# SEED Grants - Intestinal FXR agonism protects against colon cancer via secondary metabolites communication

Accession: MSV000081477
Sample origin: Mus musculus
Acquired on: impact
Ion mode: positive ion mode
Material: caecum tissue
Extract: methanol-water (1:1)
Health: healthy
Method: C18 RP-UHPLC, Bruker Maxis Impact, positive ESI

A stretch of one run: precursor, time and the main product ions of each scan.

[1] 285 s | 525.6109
#m/z (Th)	Abundance
147.1112	4
286.0870	9
287.0670	7
302.0790	8
304.0958	22
321.0687	5
330.0745	4
331.0755	6
340.2689	4
348.0872	69
349.0895	20
352.0706	100
353.0779	9
373.0834	4
486.3745	18
487.3741	7
503.6155	4
504.3875	11
505.3845	4
522.3967	15
523.4019	5
525.6074	19

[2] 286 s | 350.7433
#m/z (Th)	Abundance
184.0512	4
258.0662	7
259.0720	5
274.0595	4
275.0706	9
286.0986	4
287.0698	10
289.0792	4
294.0789	3
301.0658	4
302.0807	16
304.0997	10
305.1007	4
315.0688	4
316.0775	7
320.0644	6
327.0679	5
329.0652	7
330.0738	12
331.0838	3
348.0864	100
349.0916	22

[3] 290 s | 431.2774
#m/z (Th)	Abundance
95.0862	7
118.0519	6
125.0753	6
135.1149	12
139.0483	9
140.1073	6
146.1009	6
213.1675	7
213.2044	6
222.1073	6
227.1362	6
241.0382	7
263.1878	6
266.1730	7
267.0997	6
272.1186	6
282.2346	9
298.9711	7
390.0424	7
414.2970	8
429.2667	11
431.2761	100

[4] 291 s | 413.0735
#m/z (Th)	Abundance
287.0701	2
316.0947	1
332.0669	2
333.0714	1
344.0404	1
346.0538	1
347.0811	3
348.0858	3
360.0878	11
361.0899	2
362.0966	1
364.0549	5
365.0558	1
389.0597	2
389.0891	2
390.0428	100
390.0971	39
391.0469	22
391.0977	10
392.0422	7
393.0503	2
413.0737	2

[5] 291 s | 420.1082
#m/z (Th)	Abundance
121.0303	2
131.0655	2
132.9968	2
141.1275	3
143.0901	3
157.0985	2
167.0474	2
174.9924	2
175.0619	2
211.1315	2
270.9815	3
348.0849	32
349.0936	7
351.0891	2
371.2378	2
374.0658	100
375.0703	21
376.0775	5
389.0658	3
392.0793	19
393.0780	4
420.1056	30

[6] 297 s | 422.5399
#m/z (Th)	Abundance
131.0006	7
149.0141	8
159.1125	7
167.0225	11
168.1083	6
211.1461	9
330.0387	6
331.0772	6
335.2267	7
336.2506	9
344.0379	10
352.0719	7
353.2483	13
360.0860	54
361.0903	6
389.0555	10
389.0846	6
390.0425	100
391.0442	29
404.1106	26
405.1146	10
406.1317	6

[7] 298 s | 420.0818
#m/z (Th)	Abundance
183.1130	4
187.0789	5
211.1459	4
212.1558	4
269.1061	6
285.1075	6
299.2096	4
303.2094	5
323.1435	5
343.2922	4
348.0853	6
352.0916	5
360.0901	34
361.0807	10
364.0593	6
381.0721	5
389.0581	6
390.0426	100
390.1015	8
391.0428	22
392.0449	4
404.1169	35

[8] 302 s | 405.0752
#m/z (Th)	Abundance
105.0719	6
121.0652	4
320.0678	3
346.2732	2
347.0786	9
348.0870	41
349.0897	11
350.0926	2
352.0710	4
360.0858	2
365.0467	2
373.0794	2
374.1020	15
375.1086	2
376.0796	4
390.0428	100
391.0461	17
392.0423	7
393.0439	2
402.0988	11
403.0963	2
405.0774	12

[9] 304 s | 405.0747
#m/z (Th)	Abundance
105.0706	5
173.1358	2
177.1267	2
287.0680	3
332.0697	3
333.0689	2
344.0398	3
347.0825	6
348.0864	41
349.0930	5
352.0714	5
353.2460	2
364.0578	8
374.1024	9
375.1043	2
390.0423	100
391.0472	21
392.0461	8
393.0482	2
402.0974	38
403.1006	7
405.0727	5

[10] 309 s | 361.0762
#m/z (Th)	Abundance
196.0611	2
211.8414	2
229.0499	5
243.0971	2
246.0963	2
274.0572	2
276.0996	3
286.0862	2
291.1322	2
297.9848	2
301.0730	3
302.0849	4
304.0972	8
311.2124	2
312.0673	3
328.0568	8
330.0714	2
346.0699	3
348.0863	100
349.0869	25
350.0952	5
361.0757	5

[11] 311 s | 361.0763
#m/z (Th)	Abundance
286.0856	2
287.0737	1
302.0814	4
303.0859	1
304.0969	8
305.0972	1
312.0645	1
320.0945	2
328.0611	5
329.0614	1
330.0769	2
346.0677	1
348.0866	100
349.0896	19
350.0917	3
361.0749	6

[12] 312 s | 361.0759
#m/z (Th)	Abundance
276.1008	1
286.0867	2
287.0707	2
302.0815	6
303.0842	2
304.0955	8
305.1006	1
312.0639	2
320.0919	1
328.0608	5
329.0641	1
330.0752	5
331.0786	1
346.0705	2
348.0865	100
349.0894	18
350.0922	3
361.0750	5

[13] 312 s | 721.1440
#m/z (Th)	Abundance
110.0720	2
200.1412	1
304.0919	3
305.0999	1
330.0746	1
348.0867	18
349.0918	4
374.0665	100
375.0724	15
376.0726	3
409.1631	8
410.1660	2
622.0388	2
659.1570	1
677.1470	1
678.1660	2
721.1458	87

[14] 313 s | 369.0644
#m/z (Th)	Abundance
286.0667	1
286.0873	1
287.0667	3
288.0771	2
302.0791	4
303.0824	2
304.0954	7
305.1005	2
320.0900	2
328.0446	1
344.0369	3
346.0510	4
348.0862	100
349.0894	20
350.0956	2
352.0704	7
358.0701	1
362.0459	1
364.0586	1

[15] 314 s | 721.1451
#m/z (Th)	Abundance
141.1034	2
246.9737	2
337.1056	7
348.1001	5
374.0674	15
375.0645	3
376.0667	4
409.1616	100
409.3590	2
409.4310	2
410.1630	21
454.1594	2
533.2082	3
548.9295	3
559.0961	3
562.1233	2
592.1813	2
609.0032	2
622.0231	3
696.8060	2
702.3558	2
721.1518	8

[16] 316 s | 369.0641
#m/z (Th)	Abundance
96.0994	6
129.0718	5
169.0155	4
285.0640	8
287.0778	10
294.9402	3
302.0775	7
303.0861	5
304.1002	9
305.1013	4
306.0995	4
316.0367	7
317.2373	4
320.0847	4
332.0717	4
339.6565	3
345.0451	4
346.0538	9
348.0857	100
349.0887	19
350.0889	8
352.0662	9

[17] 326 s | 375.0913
#m/z (Th)	Abundance
147.1167	4
193.1172	3
275.0718	5
275.2032	4
286.0829	3
304.0907	3
320.0686	3
321.0738	3
328.0579	3
329.0637	4
330.0737	7
347.0781	17
348.0859	100
349.0867	13
350.0972	4
352.0699	35
353.0759	7
357.2784	3
358.2878	3
361.0765	5
372.0900	3
373.2109	3

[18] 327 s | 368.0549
#m/z (Th)	Abundance
145.0992	2
168.0275	3
185.0843	3
227.0152	2
277.0566	2
285.0408	3
287.0669	3
288.0740	2
289.0363	2
315.0602	3
316.0764	3
324.0645	3
329.2342	2
332.0648	2
336.1259	3
343.0681	3
345.0563	8
345.0904	4
346.0610	8
354.0617	5
359.0749	3
368.0576	100

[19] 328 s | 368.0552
#m/z (Th)	Abundance
105.0707	6
149.0212	5
157.0992	5
162.0907	7
174.1359	5
175.1576	7
183.1191	5
185.1295	5
211.9939	6
245.0110	5
259.0215	9
263.2432	5
275.0681	5
287.0685	6
295.9850	5
303.0576	5
329.0834	5
346.0683	13
347.0676	6
358.0686	9
359.0471	5
368.0565	100

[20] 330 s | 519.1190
#m/z (Th)	Abundance
119.0699	4
127.0359	4
144.0432	11
145.1022	5
192.1385	5
208.9749	5
211.0734	4
219.1360	6
248.9215	4
269.0028	4
332.1529	4
335.0844	4
347.0842	8
348.0832	15
374.0665	55
375.0729	8
413.2749	5
431.2404	10
491.1300	5
500.1888	4
516.2289	5
519.1176	100

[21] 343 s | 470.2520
#m/z (Th)	Abundance
108.0889	6
132.0076	5
133.1033	5
159.0676	5
182.0923	5
183.1058	14
183.1601	5
197.1181	100
198.1219	24
198.1668	5
208.1296	5
243.0588	5
257.1217	8
265.9273	5
288.8748	6
326.8300	6
327.8857	7
346.1935	6
348.0910	7
357.1683	6
388.9111	5
412.0926	5

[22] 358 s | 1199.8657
#m/z (Th)	Abundance
413.2662	6
414.2712	2
415.2811	100
416.2848	24
417.2876	3
433.2914	24
434.2950	6
807.5718	17
808.5760	8
809.5811	2

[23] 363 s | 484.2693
#m/z (Th)	Abundance
109.0684	4
121.1082	3
151.0359	3
153.9933	5
183.1099	4
188.0724	3
194.0983	3
196.1128	13
197.1187	100
198.1232	11
199.1287	4
210.1285	10
211.1344	81
212.1384	17
220.0659	3
254.9510	3
289.1236	3
307.0909	4
357.8688	4
464.2715	6
469.2429	11
484.2703	66

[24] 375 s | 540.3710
#m/z (Th)	Abundance
120.0815	44
149.1327	9
166.0859	100
167.0878	11
185.1319	8
199.1478	9
201.1659	8
211.1475	11
213.1659	11
215.1782	13
225.1598	8
227.1804	7
229.1591	14
243.1755	7
248.1297	12
297.2178	10
321.2565	45
322.2601	11
339.2690	46
340.2706	20
504.3484	63
505.3502	21

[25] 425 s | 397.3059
#m/z (Th)	Abundance
140.9840	15
142.9958	17
146.9975	19
158.9961	16
161.0083	15
167.0388	29
170.9991	17
171.0301	15
174.9882	25
185.0114	36
189.0060	41
215.0352	15
215.0596	27
333.1493	20
335.1659	33
336.1870	33
337.1797	58
338.1852	15
353.1870	24
354.1925	29
355.1902	100
356.1934	23

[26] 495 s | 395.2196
#m/z (Th)	Abundance
116.9827	28
118.9695	11
131.0002	12
145.0143	11
148.9625	23
153.0217	12
156.9776	12
165.0237	11
167.0346	19
170.9941	22
172.9892	14
173.0114	20
174.9899	100
176.9856	19
177.0016	15
185.0097	15
189.0048	55
191.0009	31
199.0233	13
203.0210	15
331.1747	11
367.2017	17

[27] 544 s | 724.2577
#m/z (Th)	Abundance
175.0489	2
335.2049	2
351.1906	2
367.0772	2
401.7642	2
478.9634	2
505.7478	2
538.3944	2
626.1691	2
627.1639	3
630.1687	2
637.2790	2
667.2064	3
668.2081	3
669.1953	4
682.2531	2
683.1542	2
683.2311	100
684.2364	32
685.2300	42
686.2346	5
687.2286	2

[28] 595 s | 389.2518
#m/z (Th)	Abundance
115.9637	6
115.9769	6
135.0046	6
149.0096	5
152.0740	7
163.1053	8
168.8944	5
184.8847	14
222.8434	5
224.0823	6
284.8209	5
292.8723	5
318.9415	5
387.2370	22
387.3048	6
389.2492	100

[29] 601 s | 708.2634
#m/z (Th)	Abundance
299.0237	2
333.0684	2
433.1197	4
595.1478	2
611.1655	3
613.1769	4
651.2065	7
652.2142	4
653.2150	8
654.2004	3
667.2367	100
667.7400	5
668.2403	42
668.7298	3
669.2311	50
669.7391	2
670.2380	15
671.2121	7
685.2462	6
686.2552	3
687.2435	3
708.2651	6

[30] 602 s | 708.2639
#m/z (Th)	Abundance
255.1152	3
268.8152	3
284.8115	4
284.8382	3
372.9312	3
401.0705	3
433.1182	8
611.1714	5
651.2130	16
652.2278	3
653.1989	4
667.2363	100
667.3149	4
668.2373	29
668.3853	3
669.2339	45
670.2353	20
671.2076	3
672.2064	3
685.2462	4
686.2532	5
687.2462	5

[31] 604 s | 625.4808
#m/z (Th)	Abundance
233.1465	4
291.9360	2
306.8266	1
311.9574	3
332.9508	1
349.9613	1
353.9550	2
373.9610	2
393.9721	3
413.9799	3
455.9795	2
456.9859	1
475.9977	4
477.0041	1
477.9890	6
478.9921	2
540.0067	9
541.0121	5
558.0193	7
622.0308	100
623.0290	50
625.4792	12

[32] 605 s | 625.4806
#m/z (Th)	Abundance
208.9615	2
248.9160	2
331.9502	2
332.2254	2
351.9687	2
391.9625	2
393.9704	6
413.9709	2
415.9712	3
416.9543	2
455.9821	3
475.9891	5
477.9877	8
478.9902	3
540.0040	14
541.0138	3
558.0200	3
559.0068	2
622.0283	100
623.0301	43
623.4597	2
625.4760	5

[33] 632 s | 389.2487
#m/z (Th)	Abundance
109.0784	6
162.9954	7
168.8968	5
176.0730	7
211.0025	6
223.1095	8
242.0164	6
273.0747	7
274.1342	5
281.0576	6
282.0551	5
326.1763	5
387.2333	36
387.2717	22
389.2532	100

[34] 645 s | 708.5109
#m/z (Th)	Abundance
158.9694	3
172.0901	2
299.1442	3
306.1772	2
307.1011	3
368.9969	4
439.2079	15
440.2006	6
495.2643	64
495.4586	3
496.2693	16
497.2687	6
551.3281	100
552.3306	36
553.3347	7
554.3451	2
607.3895	70
608.3932	33
609.4006	6
663.4569	48
664.4555	29
665.4694	6

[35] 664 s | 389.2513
#m/z (Th)	Abundance
145.0581	5
160.0424	5
162.0515	5
168.8913	7
213.1425	7
329.1593	5
331.2143	11
387.2359	28
387.2712	15
389.2508	100

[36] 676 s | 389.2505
#m/z (Th)	Abundance
129.0708	5
138.9010	8
219.0595	6
264.0153	6
283.2487	5
387.1619	6
387.1976	8
387.2375	9
387.2719	6
389.2516	100

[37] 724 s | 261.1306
#m/z (Th)	Abundance
123.0956	6
133.1008	4
135.0940	13
155.0699	5
161.0919	8
162.1102	5
163.0860	5
164.1143	7
165.0522	6
168.0681	5
169.9533	5
179.1056	5
179.1312	5
184.0798	5
189.0919	4
202.1195	5
218.1460	4
221.1662	4
261.1306	100

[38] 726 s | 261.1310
#m/z (Th)	Abundance
95.0866	6
149.1088	6
162.0972	6
173.1120	7
175.0678	6
177.0901	6
188.1053	8
189.0901	9
189.1206	6
190.1375	7
193.1114	6
195.1144	7
202.1037	6
204.0759	7
204.2184	8
205.1621	7
206.1111	6
214.1001	6
215.0915	6
220.1656	7
243.1157	10
261.1324	100

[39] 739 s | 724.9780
#m/z (Th)	Abundance
155.1171	2
214.9167	2
230.8893	3
582.0115	8
602.0247	7
603.0225	2
637.9337	2
637.9735	2
661.9487	2
663.9468	4
681.9564	11
682.9561	3
683.9579	21
684.9497	3
685.9496	8
701.9624	100
702.9670	17
703.9619	45
704.9605	6
711.9590	15
712.9713	4
713.9477	8

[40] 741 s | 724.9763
#m/z (Th)	Abundance
121.9652	2
562.0019	2
582.0198	10
583.0270	2
602.0311	5
622.0329	2
659.9617	2
661.9518	3
663.9706	4
681.9573	14
682.9650	4
683.9534	30
684.9480	3
685.9461	8
701.9598	100
702.9598	13
703.9592	38
704.9565	7
711.9532	12
712.9577	2
713.9580	6
724.9869	3

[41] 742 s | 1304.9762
#m/z (Th)	Abundance
204.0887	1
230.8868	1
622.0353	3
663.9404	1
681.9571	3
683.9494	18
684.9531	1
685.9485	9
686.1729	1
701.9629	100
702.9578	17
703.9610	48
704.0658	2
704.9631	6
711.9555	11
713.7921	1
713.9582	4
1138.9271	1
1155.9344	2
1226.4590	1
1295.1588	1
1304.9769	11
